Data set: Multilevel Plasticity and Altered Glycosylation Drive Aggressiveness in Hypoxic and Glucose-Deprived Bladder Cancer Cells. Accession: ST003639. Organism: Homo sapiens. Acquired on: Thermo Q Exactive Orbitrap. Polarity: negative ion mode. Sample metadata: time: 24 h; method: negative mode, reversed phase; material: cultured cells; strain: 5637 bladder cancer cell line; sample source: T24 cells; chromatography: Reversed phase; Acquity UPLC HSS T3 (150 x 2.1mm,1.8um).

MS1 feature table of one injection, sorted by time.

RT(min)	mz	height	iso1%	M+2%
1.01	121.9432	3.3e5	-	-
1.01	162.8330	2.8e5	-	-
1.01	306.8159	2.4e5	-	-
1.01	251.8640	2.0e5	-	-
1.01	215.8863	1.9e5	-	-
1.01	244.8151	1.7e5	-	-
1.01	218.8955	1.3e5	-	-
1.01	178.9203	1.3e5	-	-
1.01	230.8399	1.3e5	-	-
1.01	212.8776	1.2e5	-	-
1.01	116.0708	1.1e5	-	-
1.01	198.9080	1.1e5	-	-
1.01	235.9422	1.1e5	-	-
1.01	160.8507	1.0e5	-	-
1.01	204.9069	1.0e5	-	-
1.01	176.9003	9.9e4	-	-
1.01	265.9962	9.6e4	-	-
1.01	214.8749	7.4e4	-	-
1.03	174.9466	3.3e5	-	-
1.03	164.9472	2.6e5	-	-
1.03	188.8531	1.9e5	-	-
1.03	181.9377	1.8e5	-	-
1.03	253.8615	1.8e5	-	-
1.03	234.8600	1.5e5	-	-
1.03	174.9049	1.4e5	-	-
1.03	216.8896	1.3e5	-	-
1.03	173.8851	1.3e5	-	-
1.03	208.8576	1.2e5	-	-
1.03	246.8125	1.2e5	-	-
1.03	278.8899	9.2e4	-	-
1.03	305.8181	8.4e4	-	-
1.03	198.9127	7.9e4	-	-
1.03	98.9633	7.7e4	-	-
1.03	192.8942	7.5e4	-	-
1.05	104.9529	3.7e5	-	-
1.05	216.8990	2.3e5	-	-
1.05	258.8196	2.3e5	-	-
1.05	256.8226	2.1e5	-	-
1.05	142.9506	1.7e5	-	-
1.05	156.9388	1.3e5	-	-
1.05	219.1757	1.2e5	-	-
1.05	261.8138	1.2e5	-	-
1.05	155.0263	1.0e5	-	-
1.05	224.8832	1.0e5	-	-
1.05	233.8893	9.2e4	-	-
1.05	368.8167	8.3e4	-	-
1.05	304.7715	7.5e4	-	-
1.08	181.9470	3.3e5	-	-
1.08	170.9458	3.2e5	-	-
1.08	220.8535	2.5e5	-	-
1.08	253.8274	2.3e5	-	-
1.08	171.8885	2.3e5	-	-
1.08	218.9313	1.2e5	-	-
1.08	305.8082	1.0e5	-	-
1.08	246.9270	8.3e4	-	-
1.08	222.8861	8.3e4	-	-
1.08	321.8092	8.0e4	-	-
1.08	260.8168	7.9e4	-	-
1.08	358.9735	7.6e4	-	-
1.08	312.8137	7.4e4	-	-
1.08	185.8588	7.3e4	-	-
1.08	256.8508	5.6e4	-	-
1.10	165.8435	4.9e5	-	-
1.10	162.8470	1.3e5	-	-
1.10	125.8833	1.3e5	-	-
1.10	175.8493	1.3e5	-	-
1.10	223.8223	1.2e5	-	-
1.10	127.8805	9.5e4	-	-
1.10	246.8218	9.5e4	-	-
1.10	152.0348	8.4e4	-	-
1.10	113.9880	7.5e4	-	-
1.12	181.8386	5.4e5	-	-
1.12	221.8255	1.7e5	-	-
1.12	222.8503	1.5e5	-	-
1.12	161.8564	1.3e5	-	-
1.12	238.8810	1.0e5	-	-
1.12	303.9221	8.7e4	-	-
1.14	211.8310	5.1e5	-	-
1.14	124.8904	5.1e5	-	-
1.14	267.8489	4.3e5	-	-
1.14	206.8396	2.8e5	-	-
1.14	254.8538	2.1e5	-	-
1.14	185.8781	1.9e5	-	-
1.14	232.9152	1.9e5	-	-
1.14	179.0560	1.5e5	-	-
1.14	203.8686	1.4e5	-	-
1.14	168.8752	1.4e5	-	-
1.14	159.8545	1.3e5	-	-
1.14	208.9413	1.1e5	-	-
1.14	299.8515	1.0e5	-	-
1.14	222.9161	9.6e4	-	-
1.14	269.8459	9.5e4	-	-
1.14	120.8980	8.8e4	-	-
1.14	270.9123	6.6e4	-	-
1.14	307.7736	6.3e4	-	-
1.14	302.8265	6.0e4	-	-
1.14	217.9022	5.5e4	-	-
1.14	355.7869	5.3e4	-	-
1.14	242.9174	5.0e4	-	-
1.16	231.8636	5.0e5	-	-
1.16	184.9436	4.4e5	-	-
1.16	179.9025	3.1e5	-	-
1.16	143.8831	3.1e5	-	-
1.16	191.8675	2.9e5	-	-
1.16	208.8367	2.8e5	-	-
1.16	169.9071	2.8e5	-	-
1.16	314.7366	2.5e5	-	-
1.16	145.8802	1.9e5	-	-
1.16	169.8736	1.9e5	-	-
1.16	233.8606	1.8e5	-	-
1.16	171.8708	1.7e5	-	-
1.16	248.8878	1.7e5	-	-
1.16	129.8665	1.6e5	-	-
1.16	248.9101	1.2e5	-	-
1.16	184.9342	1.2e5	-	-
1.16	151.8964	1.2e5	-	-
1.16	316.7334	1.1e5	-	-
1.16	277.7705	9.9e4	-	-
1.16	142.8753	9.5e4	-	-
1.16	247.8587	9.0e4	-	-
1.16	316.8249	8.1e4	-	-
1.16	261.8934	8.1e4	-	-
1.16	183.8866	7.6e4	-	-
1.16	247.8486	7.3e4	-	-
1.16	254.8443	6.5e4	-	-
1.16	271.8270	6.0e4	-	-
1.16	216.8687	5.8e4	-	-
1.18	213.8971	3.1e5	-	-
1.18	312.7396	2.3e5	-	-
1.18	309.8804	1.6e5	-	-
1.18	262.9220	9.8e4	-	-
1.18	223.8396	9.6e4	-	-
1.18	210.8340	9.3e4	-	-
1.18	281.8466	9.1e4	-	-
1.18	279.7674	8.9e4	-	-
1.18	205.8318	8.6e4	-	-
1.18	171.9040	8.4e4	-	-
1.18	135.9012	6.9e4	-	-
1.18	326.9045	6.8e4	-	-
1.18	305.7764	5.0e4	-	-
1.20	221.8427	4.9e5	-	-
1.20	205.9359	2.7e5	-	-
1.20	241.8835	1.5e5	-	-
1.20	153.9119	1.4e5	-	-
1.20	365.8158	1.0e5	-	-
1.20	285.8777	8.9e4	-	-
1.20	359.8724	7.8e4	-	-
1.20	310.7675	5.3e4	-	-
1.23	222.8301	5.1e5	-	-
1.23	224.8272	5.0e5	-	-
1.23	297.8282	4.6e5	-	-
1.23	226.9278	3.4e5	-	-
1.23	219.8628	3.4e5	-	-
1.23	163.9409	2.7e5	-	-
1.23	275.8806	2.6e5	-	-
1.23	287.7994	2.4e5	-	-
1.23	281.8556	2.4e5	-	-
1.23	208.9171	2.0e5	-	-
1.23	212.9387	1.8e5	-	-
1.23	306.7734	1.8e5	-	-
1.23	264.8826	1.7e5	-	-
1.23	289.7965	1.6e5	-	-
1.23	308.7705	1.5e5	-	-
1.23	299.8252	1.4e5	-	-
1.23	135.9458	1.1e5	-	-
1.23	231.8548	1.0e5	-	-
1.23	155.8673	1.0e5	-	-
1.23	123.8771	9.6e4	-	-
1.23	247.9242	9.4e4	-	-
1.23	314.8307	7.2e4	-	-
1.23	332.7970	7.2e4	-	-
1.23	221.9471	6.1e4	-	-
1.23	295.8330	6.0e4	-	-
1.25	227.8948	2.3e5	-	-
1.25	213.8733	1.9e5	-	-
1.25	226.8243	1.6e5	-	-
1.25	195.8977	9.2e4	-	-
1.25	134.9138	7.9e4	-	-
1.25	341.8184	6.5e4	-	-
1.25	188.8736	6.5e4	-	-
1.27	75.0076	1.2e5	-	-
1.27	124.8849	9.6e4	-	-
1.27	116.0709	7.7e4	-	-
1.29	404.0443	5.0e5	-	-
1.29	208.9537	4.9e5	-	-
1.29	174.0018	4.3e5	-	-
1.29	662.1049	4.0e5	-	-
1.29	208.9836	4.0e5	-	-
1.29	129.0186	3.8e5	-	-
1.29	204.9936	3.4e5	-	-
1.29	273.9015	3.4e5	-	-
1.29	217.8836	3.2e5	-	-
1.29	254.9768	3.1e5	-	-
1.29	148.9796	3.0e5	-	-
1.29	144.9588	2.9e5	-	-
1.29	234.9564	2.9e5	-	-
1.29	276.8994	2.8e5	-	-
1.29	239.9134	2.6e5	-	-
1.29	226.9814	2.3e5	-	-
1.29	205.9521	2.2e5	-	-
